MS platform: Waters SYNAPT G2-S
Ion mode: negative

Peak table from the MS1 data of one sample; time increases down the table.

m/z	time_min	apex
301.163	7.21	4.0e3
245.065	7.21	3.9e3
345.187	7.21	2.6e3
445.237	7.21	2.5e3
485.230	7.21	2.3e3
243.158	7.27	2.8e3
495.251	7.27	2.2e3
347.167	7.27	2.0e3
457.236	7.27	1.9e3
467.257	7.35	6.0e4
224.060	7.35	1.4e4
535.243	7.35	8.3e3
499.283	7.35	6.2e3
446.284	7.35	4.7e3
293.176	7.35	3.7e3
145.930	7.35	2.8e3
255.158	7.35	2.6e3
299.183	7.35	2.3e3
489.262	7.41	4.0e4
359.167	7.41	3.5e3
225.061	7.41	2.5e3
471.251	7.41	2.3e3
513.263	7.49	3.8e4
453.205	7.49	1.6e4
325.180	7.49	1.4e4
477.252	7.49	9.1e3
441.205	7.49	7.7e3
463.187	7.49	2.6e3
395.202	7.55	2.1e4
227.127	7.55	1.5e4
371.203	7.55	1.9e3
373.182	7.63	5.0e3
381.223	7.63	2.5e3
223.133	7.74	2.5e4
493.273	7.82	3.2e3
397.217	7.88	1.5e4
465.203	7.88	2.1e3
288.616	7.96	5.6e3
447.231	8.15	7.0e3
315.250	8.35	3.4e3
116.928	8.48	1.1e4
337.201	8.68	2.5e3
339.196	8.76	1.1e4
265.145	8.95	6.7e4
297.150	9.03	2.1e4
299.256	9.14	4.7e3
311.198	9.28	3.0e4
327.124	9.62	7.9e3
100.934	10.09	4.6e3
355.153	10.17	6.6e3
321.170	10.23	3.4e3
134.894	10.23	2.4e3
144.923	10.37	5.0e3
128.928	10.57	2.6e3
409.306	10.70	2.3e4
383.184	10.78	3.4e3
309.171	11.26	2.9e3
311.165	11.59	2.0e4
752.712	11.79	2.5e3
448.823	12.34	2.1e3
600.767	12.40	2.2e3
432.850	12.59	3.0e3
280.905	12.81	3.9e3
516.809	12.87	2.9e3
364.864	12.93	2.9e3
128.959	13.01	2.6e3
196.946	13.06	2.9e3
836.671	13.06	2.1e3
348.891	13.14	5.4e3
500.836	13.14	4.4e3
584.794	13.14	3.3e3
820.698	13.14	3.2e3
668.753	13.14	2.9e3
264.932	13.20	8.4e3
332.918	13.20	7.7e3
416.877	13.20	5.5e3
568.821	13.20	4.9e3
652.780	13.20	3.9e3
788.751	13.20	3.8e3
804.724	13.20	3.5e3
736.739	13.20	3.5e3
720.765	13.20	3.4e3
112.985	13.28	1.8e4
248.958	13.28	1.7e4
180.972	13.28	6.3e3
400.903	13.28	5.3e3
484.862	13.28	5.2e3
552.848	13.28	5.1e3
636.806	13.28	4.1e3
840.763	13.28	3.6e3
704.792	13.28	3.6e3
772.778	13.28	3.5e3
489.206	13.34	3.0e3
421.220	13.40	6.6e4
187.940	13.40	9.3e3
325.180	13.40	8.3e3
231.930	13.40	5.7e3
192.928	13.40	1.9e3
146.962	13.48	2.4e3
162.838	13.54	2.7e4
116.928	13.54	2.2e4
125.873	13.54	6.5e3
127.870	13.54	4.3e3
219.844	13.54	3.3e3
135.902	13.54	3.1e3
117.928	13.54	2.7e3
280.619	13.54	2.1e3
221.841	13.54	2.1e3
146.937	13.62	2.0e3
145.930	13.68	2.1e4
235.924	13.68	1.1e4
352.849	13.68	7.3e3
101.941	13.68	6.7e3
195.912	13.68	3.8e3
420.834	13.68	3.6e3
151.923	13.68	3.4e3
262.856	13.68	3.2e3
190.927	13.68	2.1e3
356.826	13.75	2.9e3
